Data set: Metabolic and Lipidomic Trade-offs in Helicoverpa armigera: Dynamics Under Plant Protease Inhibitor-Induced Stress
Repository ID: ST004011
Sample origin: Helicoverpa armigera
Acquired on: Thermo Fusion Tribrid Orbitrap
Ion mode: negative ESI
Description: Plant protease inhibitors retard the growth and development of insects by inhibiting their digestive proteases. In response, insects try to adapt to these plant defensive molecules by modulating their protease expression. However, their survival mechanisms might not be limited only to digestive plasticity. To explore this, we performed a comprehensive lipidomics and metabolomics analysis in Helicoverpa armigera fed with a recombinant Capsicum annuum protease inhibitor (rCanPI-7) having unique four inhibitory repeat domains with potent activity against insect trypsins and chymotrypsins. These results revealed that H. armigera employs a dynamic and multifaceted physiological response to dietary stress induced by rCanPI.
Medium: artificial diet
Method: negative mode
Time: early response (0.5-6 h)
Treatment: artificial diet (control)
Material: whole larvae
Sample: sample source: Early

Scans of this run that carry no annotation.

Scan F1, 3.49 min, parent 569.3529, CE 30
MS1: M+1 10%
TALL, 30-100% | 281.248; 282.252; 283.255; 284.257
MEDIUM, 10-30% | 509.334
SHORT, 0-10% | 100.933; 116.087; 124.040; 124.915; 129.910; 136.035; 155.198; 406.091; 473.372

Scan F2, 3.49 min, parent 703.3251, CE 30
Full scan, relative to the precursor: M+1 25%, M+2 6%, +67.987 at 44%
TALL, 30-100% | 112.985
SHORT, 0-10% | 109.070; 121.041; 145.016; 672.880

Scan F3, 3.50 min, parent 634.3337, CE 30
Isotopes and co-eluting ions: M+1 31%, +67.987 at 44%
TALL, 30-100% | 112.985
SHORT, 0-10% | 281.248; 485.284; 506.325

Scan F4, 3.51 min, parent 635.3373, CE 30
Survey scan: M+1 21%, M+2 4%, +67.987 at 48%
TALL, 30-100% | 112.985
SHORT, 0-10% | 77.913; 84.073; 113.989; 166.164; 170.907; 287.350; 329.706; 333.352; 367.708; 427.358; 454.058; 526.874; 546.765

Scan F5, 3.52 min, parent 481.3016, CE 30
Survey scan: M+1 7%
TALL, 30-100% | 282.252; 283.255; 284.258
MEDIUM, 10-30% | 152.995; 171.006; 281.249
SHORT, 0-10% | 79.090; 118.968; 119.108; 129.842; 334.333; 415.095; 475.156

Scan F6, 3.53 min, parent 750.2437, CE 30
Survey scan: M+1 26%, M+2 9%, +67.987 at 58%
TALL, 30-100% | 281.249; 478.294
MEDIUM, 10-30% | 112.985
SHORT, 0-10% | 80.983; 102.104; 104.984; 199.977; 269.180; 649.311; 710.519

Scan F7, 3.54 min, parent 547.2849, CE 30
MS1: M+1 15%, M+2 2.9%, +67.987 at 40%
TALL, 30-100% | 281.249; 282.252
MEDIUM, 10-30% | 479.296
SHORT, 0-10% | 104.985; 108.067; 122.868; 140.011; 186.785; 195.102; 196.038; 214.049; 337.094; 409.307; 411.313; 420.510

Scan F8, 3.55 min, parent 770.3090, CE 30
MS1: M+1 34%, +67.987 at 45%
TALL, 30-100% | 112.985
MEDIUM, 10-30% | 180.973
SHORT, 0-10% | 77.102; 236.252

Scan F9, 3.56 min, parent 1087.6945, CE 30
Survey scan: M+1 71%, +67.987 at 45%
TALL, 30-100% | 281.248; 506.324
SHORT, 0-10% | 131.026; 405.763; 503.559; 848.289; 1062.004

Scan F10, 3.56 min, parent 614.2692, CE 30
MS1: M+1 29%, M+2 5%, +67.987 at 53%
TALL, 30-100% | 281.248; 478.294
SHORT, 0-10% | 112.985; 196.038; 214.048; 410.311

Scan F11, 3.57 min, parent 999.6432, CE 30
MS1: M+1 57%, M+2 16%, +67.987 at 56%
TALL, 30-100% | 281.248
MEDIUM, 10-30% | 478.294
SHORT, 0-10% | 106.883; 128.086; 156.149; 405.775; 405.810; 405.845; 409.309; 410.311; 579.217; 654.231

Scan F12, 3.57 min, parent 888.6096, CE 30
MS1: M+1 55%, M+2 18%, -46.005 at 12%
TALL, 30-100% | 281.249
MEDIUM, 10-30% | 478.293
SHORT, 0-10% | 82.947; 111.972; 164.829; 257.886; 405.868; 409.309; 420.014; 431.208; 611.636; 872.784; 876.417

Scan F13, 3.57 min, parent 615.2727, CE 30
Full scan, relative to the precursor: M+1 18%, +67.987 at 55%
TALL, 30-100% | 281.248; 282.252; 479.297
SHORT, 0-10% | 111.991; 143.011; 215.133; 233.203; 316.039; 411.313; 478.293; 556.016

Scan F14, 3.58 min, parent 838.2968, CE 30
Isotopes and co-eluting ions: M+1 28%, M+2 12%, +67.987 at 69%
TALL, 30-100% | 112.985
MEDIUM, 10-30% | 180.973; 248.961
SHORT, 0-10% | 189.219; 287.267; 302.209

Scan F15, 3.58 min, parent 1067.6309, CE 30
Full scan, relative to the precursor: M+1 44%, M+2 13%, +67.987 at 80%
TALL, 30-100% | 281.248; 478.294
MEDIUM, 10-30% | 358.686; 409.307; 410.309
SHORT, 0-10% | 141.927; 242.835; 263.913; 291.961; 570.273; 731.279; 791.656

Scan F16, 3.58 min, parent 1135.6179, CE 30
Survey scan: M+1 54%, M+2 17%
TALL, 30-100% | 281.249; 478.294
MEDIUM, 10-30% | 121.939; 149.052; 304.967; 406.974; 407.009; 407.041; 409.308; 432.477; 472.731; 736.938; 752.374; 1006.574

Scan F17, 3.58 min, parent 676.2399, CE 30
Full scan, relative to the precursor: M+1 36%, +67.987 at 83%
TALL, 30-100% | 112.985; 562.247
MEDIUM, 10-30% | 86.997; 196.037; 236.947; 279.990; 298.001; 325.996; 350.229; 411.206; 494.263; 667.843

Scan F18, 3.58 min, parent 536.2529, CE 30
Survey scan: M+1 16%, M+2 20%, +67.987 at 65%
TALL, 30-100% | 281.248
MEDIUM, 10-30% | 410.310; 478.292
SHORT, 0-10% | 149.947

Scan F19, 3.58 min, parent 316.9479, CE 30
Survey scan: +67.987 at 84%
TALL, 30-100% | 112.985
SHORT, 0-10% | 93.106; 123.099; 136.909; 141.096; 148.128; 187.056; 197.149

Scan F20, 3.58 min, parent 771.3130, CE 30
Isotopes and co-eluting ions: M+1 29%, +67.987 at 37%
TALL, 30-100% | 112.985
MEDIUM, 10-30% | 228.846; 328.187; 443.397; 576.051; 657.588
SHORT, 0-10% | 85.880; 91.877; 92.060; 123.044; 171.939; 557.397

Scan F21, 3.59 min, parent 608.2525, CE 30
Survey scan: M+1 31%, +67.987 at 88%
TALL, 30-100% | 112.985; 148.827; 148.834; 148.839; 298.001; 485.282; 494.266; 562.246
MEDIUM, 10-30% | 148.816; 148.822; 148.846; 148.851; 148.857; 148.863; 158.882; 164.927; 196.038; 205.258; 251.049; 281.249; 401.179; 578.088

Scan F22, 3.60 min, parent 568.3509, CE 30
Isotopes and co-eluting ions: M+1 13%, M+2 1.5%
TALL, 30-100% | 281.249; 282.252; 283.255; 508.331
SHORT, 0-10% | 116.975; 168.043; 224.069; 225.073; 226.073; 242.080; 243.083; 281.223; 290.076; 290.126; 324.675; 451.110; 459.395; 506.326; 507.329

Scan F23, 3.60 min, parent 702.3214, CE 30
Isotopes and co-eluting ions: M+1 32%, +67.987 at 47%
TALL, 30-100% | 112.985
SHORT, 0-10% | 180.973; 281.247; 434.868; 492.072; 506.790

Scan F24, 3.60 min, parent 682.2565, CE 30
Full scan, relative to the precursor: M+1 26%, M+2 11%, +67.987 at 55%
TALL, 30-100% | 281.249; 478.294
SHORT, 0-10% | 76.934; 82.101; 91.128; 102.956; 112.985; 146.015; 196.038; 214.048; 315.878; 359.086; 407.749; 410.310

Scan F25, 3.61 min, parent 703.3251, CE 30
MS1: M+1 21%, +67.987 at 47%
TALL, 30-100% | 112.985
SHORT, 0-10% | 79.022; 128.947; 164.093; 170.914; 219.968; 222.778; 235.936

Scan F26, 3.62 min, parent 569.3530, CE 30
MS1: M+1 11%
TALL, 30-100% | 281.248; 282.252; 283.255; 284.258; 509.331
MEDIUM, 10-30% | 100.933
SHORT, 0-10% | 122.830; 136.979; 277.698; 337.897; 363.202; 475.840; 501.221

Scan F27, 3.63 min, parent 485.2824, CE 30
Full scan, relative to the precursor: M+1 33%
TALL, 30-100% | 485.282
SHORT, 0-10% | 173.487

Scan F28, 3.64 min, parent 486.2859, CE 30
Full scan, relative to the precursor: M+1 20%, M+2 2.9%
TALL, 30-100% | 486.286
SHORT, 0-10% | 108.051; 124.938; 260.880; 265.742; 296.214; 448.494; 479.045

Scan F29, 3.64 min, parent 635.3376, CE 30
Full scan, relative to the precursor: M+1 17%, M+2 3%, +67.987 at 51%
TALL, 30-100% | 112.985
SHORT, 0-10% | 92.902; 113.989; 116.933; 124.064; 254.938; 282.251; 310.926; 344.050; 472.877; 488.124; 570.918; 601.389

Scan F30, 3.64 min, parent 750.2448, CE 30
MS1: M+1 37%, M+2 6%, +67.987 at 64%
TALL, 30-100% | 281.248; 478.294
MEDIUM, 10-30% | 112.985; 546.281
SHORT, 0-10% | 81.908; 174.074; 196.039; 230.930; 247.963; 311.206; 342.162; 410.312

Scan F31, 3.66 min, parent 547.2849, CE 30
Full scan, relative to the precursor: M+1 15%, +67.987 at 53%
TALL, 30-100% | 281.249; 282.252
MEDIUM, 10-30% | 479.297
SHORT, 0-10% | 96.908; 114.129; 167.155; 196.038; 214.048; 218.012; 241.080; 299.116; 341.923; 409.309; 411.313

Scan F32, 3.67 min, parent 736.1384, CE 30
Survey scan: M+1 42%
TALL, 30-100% | 736.138
SHORT, 0-10% | 117.864; 158.073; 169.144; 320.095; 332.774

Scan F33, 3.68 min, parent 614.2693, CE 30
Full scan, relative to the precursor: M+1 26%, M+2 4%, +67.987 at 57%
TALL, 30-100% | 281.248; 478.293
SHORT, 0-10% | 92.928; 112.985; 142.840; 196.038; 203.851; 208.165; 214.048; 405.460; 410.312; 590.151; 595.957

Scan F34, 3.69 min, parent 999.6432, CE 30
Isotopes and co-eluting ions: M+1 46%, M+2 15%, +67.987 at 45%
TALL, 30-100% | 281.249; 478.294
SHORT, 0-10% | 78.011; 159.114; 196.038; 207.846; 277.141; 333.858; 358.370; 363.731; 380.956; 409.307; 410.312; 623.314

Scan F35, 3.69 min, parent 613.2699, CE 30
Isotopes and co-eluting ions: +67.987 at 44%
TALL, 30-100% | 409.307
SHORT, 0-10% | 92.925; 127.051; 225.063; 337.779; 339.775; 391.297; 475.149; 503.045

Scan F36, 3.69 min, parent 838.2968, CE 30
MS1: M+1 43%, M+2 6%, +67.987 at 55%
TALL, 30-100% | 112.985
MEDIUM, 10-30% | 180.973; 248.960
SHORT, 0-10% | 120.160; 129.926; 165.146; 171.114; 258.864; 337.058; 406.950; 464.716; 610.997

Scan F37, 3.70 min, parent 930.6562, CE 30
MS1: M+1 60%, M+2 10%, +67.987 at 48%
TALL, 30-100% | 409.307
SHORT, 0-10% | 78.873; 145.061; 220.134; 263.124; 391.298

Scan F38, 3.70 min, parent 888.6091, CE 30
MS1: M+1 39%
TALL, 30-100% | 281.249; 478.294
MEDIUM, 10-30% | 405.405
SHORT, 0-10% | 112.985; 141.882; 146.064; 158.823; 272.227; 525.311; 610.091

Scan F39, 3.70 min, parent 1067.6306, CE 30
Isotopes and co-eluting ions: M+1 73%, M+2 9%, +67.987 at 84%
TALL, 30-100% | 281.248; 478.293
MEDIUM, 10-30% | 88.090; 136.104; 167.166; 178.856; 221.933; 373.858; 836.348

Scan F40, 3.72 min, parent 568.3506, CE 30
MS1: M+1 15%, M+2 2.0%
TALL, 30-100% | 281.248; 282.252; 283.255; 508.331
SHORT, 0-10% | 102.973; 168.043; 184.966; 202.964; 224.068; 225.072; 226.074; 242.080; 243.083; 283.229; 399.748; 506.327; 507.329

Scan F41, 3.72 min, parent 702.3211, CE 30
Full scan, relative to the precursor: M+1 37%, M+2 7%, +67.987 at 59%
TALL, 30-100% | 112.985
SHORT, 0-10% | 180.973; 255.285; 281.248; 308.144; 337.028; 362.423; 405.741; 406.324; 506.326; 699.217

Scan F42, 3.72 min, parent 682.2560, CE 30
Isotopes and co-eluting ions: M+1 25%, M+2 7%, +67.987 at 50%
TALL, 30-100% | 281.249; 478.294
SHORT, 0-10% | 112.985; 158.003; 196.038; 335.854; 410.311; 471.264; 504.361; 562.675

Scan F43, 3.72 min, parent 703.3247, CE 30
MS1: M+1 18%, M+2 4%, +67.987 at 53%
TALL, 30-100% | 112.985
MEDIUM, 10-30% | 113.989
SHORT, 0-10% | 104.038; 203.212; 260.889; 447.994; 604.053

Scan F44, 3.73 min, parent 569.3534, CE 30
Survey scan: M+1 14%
TALL, 30-100% | 281.248; 282.252; 283.254; 284.257
MEDIUM, 10-30% | 509.334
SHORT, 0-10% | 99.090; 149.080; 159.045; 405.811; 438.336; 481.010; 494.984; 507.777; 519.690

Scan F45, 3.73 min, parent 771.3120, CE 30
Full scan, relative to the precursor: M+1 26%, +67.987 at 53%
TALL, 30-100% | 112.985
MEDIUM, 10-30% | 106.102; 113.989; 440.435; 486.128; 556.376
SHORT, 0-10% | 180.973; 254.003; 307.946; 527.726

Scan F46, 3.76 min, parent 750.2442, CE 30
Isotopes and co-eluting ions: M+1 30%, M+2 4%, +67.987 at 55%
TALL, 30-100% | 281.249; 478.294
MEDIUM, 10-30% | 112.985
SHORT, 0-10% | 140.160; 146.840; 196.037; 204.236; 260.781; 270.925; 410.055; 410.308; 427.254; 489.476; 504.805; 546.283; 601.866; 603.623

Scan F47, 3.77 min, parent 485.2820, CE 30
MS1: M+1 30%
TALL, 30-100% | 485.282
SHORT, 0-10% | 173.488

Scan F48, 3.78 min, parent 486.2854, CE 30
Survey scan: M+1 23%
TALL, 30-100% | 486.286
SHORT, 0-10% | 82.059; 210.875; 217.166; 232.180; 249.109; 374.953

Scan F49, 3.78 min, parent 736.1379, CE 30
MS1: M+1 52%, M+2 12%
TALL, 30-100% | 736.138
SHORT, 0-10% | 86.882; 126.010; 147.080; 165.951; 179.164; 197.938; 409.455; 621.284

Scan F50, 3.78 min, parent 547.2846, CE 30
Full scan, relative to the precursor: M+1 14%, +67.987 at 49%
TALL, 30-100% | 281.248; 282.252
MEDIUM, 10-30% | 479.297
SHORT, 0-10% | 109.022; 113.842; 151.835; 173.103; 196.038; 214.049; 315.056; 325.830; 361.420; 392.964; 411.314

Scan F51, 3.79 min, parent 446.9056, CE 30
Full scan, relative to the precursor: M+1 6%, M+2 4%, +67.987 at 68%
TALL, 30-100% | 174.956
MEDIUM, 10-30% | 242.944
SHORT, 0-10% | 146.961; 163.817; 175.021; 360.960

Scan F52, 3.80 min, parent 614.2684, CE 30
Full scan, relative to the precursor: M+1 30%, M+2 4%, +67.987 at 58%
TALL, 30-100% | 281.248; 478.293
SHORT, 0-10% | 112.985; 156.800; 196.038; 214.048; 410.310; 412.741

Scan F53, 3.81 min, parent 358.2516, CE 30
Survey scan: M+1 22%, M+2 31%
TALL, 30-100% | 93.943; 102.932; 167.006; 290.254; 295.232; 343.133

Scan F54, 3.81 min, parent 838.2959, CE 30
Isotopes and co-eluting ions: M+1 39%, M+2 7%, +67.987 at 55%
TALL, 30-100% | 112.985
MEDIUM, 10-30% | 180.972
SHORT, 0-10% | 248.959; 277.318; 295.339; 406.246

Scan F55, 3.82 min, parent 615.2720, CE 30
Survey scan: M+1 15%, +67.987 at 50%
TALL, 30-100% | 282.252; 479.297
MEDIUM, 10-30% | 281.249
SHORT, 0-10% | 107.139; 111.054; 243.289; 250.028; 260.862; 316.839; 386.853; 444.136; 456.229; 478.295; 527.743; 539.253

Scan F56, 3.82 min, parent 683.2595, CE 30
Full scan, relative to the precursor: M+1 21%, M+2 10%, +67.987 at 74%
TALL, 30-100% | 148.829; 148.836; 148.842; 148.847; 281.249; 282.252; 479.296
MEDIUM, 10-30% | 88.921; 148.811; 148.817; 148.823; 148.853; 179.827; 196.037; 316.748; 379.999; 429.208; 456.556

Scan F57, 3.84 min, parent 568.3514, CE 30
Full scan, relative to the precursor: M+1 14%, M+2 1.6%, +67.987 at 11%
TALL, 30-100% | 281.249; 282.252; 283.255; 508.331
SHORT, 0-10% | 96.983; 193.083; 224.069; 225.072; 265.840; 268.264; 386.346; 419.225; 468.338; 474.930; 499.480; 507.330

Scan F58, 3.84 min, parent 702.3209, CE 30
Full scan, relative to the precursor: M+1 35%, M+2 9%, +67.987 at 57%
TALL, 30-100% | 112.985
SHORT, 0-10% | 281.249; 333.071; 356.679; 357.080; 359.431; 487.282; 560.238; 662.842; 678.288

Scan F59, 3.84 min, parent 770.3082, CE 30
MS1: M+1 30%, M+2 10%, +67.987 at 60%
TALL, 30-100% | 112.985
SHORT, 0-10% | 127.033; 167.174; 180.973; 195.164; 260.147; 329.148; 371.313; 397.311; 592.197

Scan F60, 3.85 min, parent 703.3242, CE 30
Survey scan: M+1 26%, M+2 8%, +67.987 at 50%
TALL, 30-100% | 112.985
SHORT, 0-10% | 111.151; 137.090; 150.013; 208.048; 262.033; 433.319; 600.394

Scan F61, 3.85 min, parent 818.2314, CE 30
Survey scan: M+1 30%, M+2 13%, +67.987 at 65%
TALL, 30-100% | 112.985; 148.820; 148.827; 148.836; 148.843; 281.249; 478.294
MEDIUM, 10-30% | 148.813; 148.850; 148.857; 372.438; 444.298; 483.104; 499.232; 668.038

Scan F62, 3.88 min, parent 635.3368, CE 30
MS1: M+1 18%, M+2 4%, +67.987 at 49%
TALL, 30-100% | 112.985
MEDIUM, 10-30% | 307.892; 307.914
SHORT, 0-10% | 86.987; 116.840; 134.870; 214.828; 568.174

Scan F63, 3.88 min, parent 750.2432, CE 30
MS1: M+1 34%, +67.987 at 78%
TALL, 30-100% | 281.248; 478.293
MEDIUM, 10-30% | 112.985; 417.024; 500.278; 501.217
SHORT, 0-10% | 110.057; 123.072; 130.000; 466.254; 679.947; 694.500
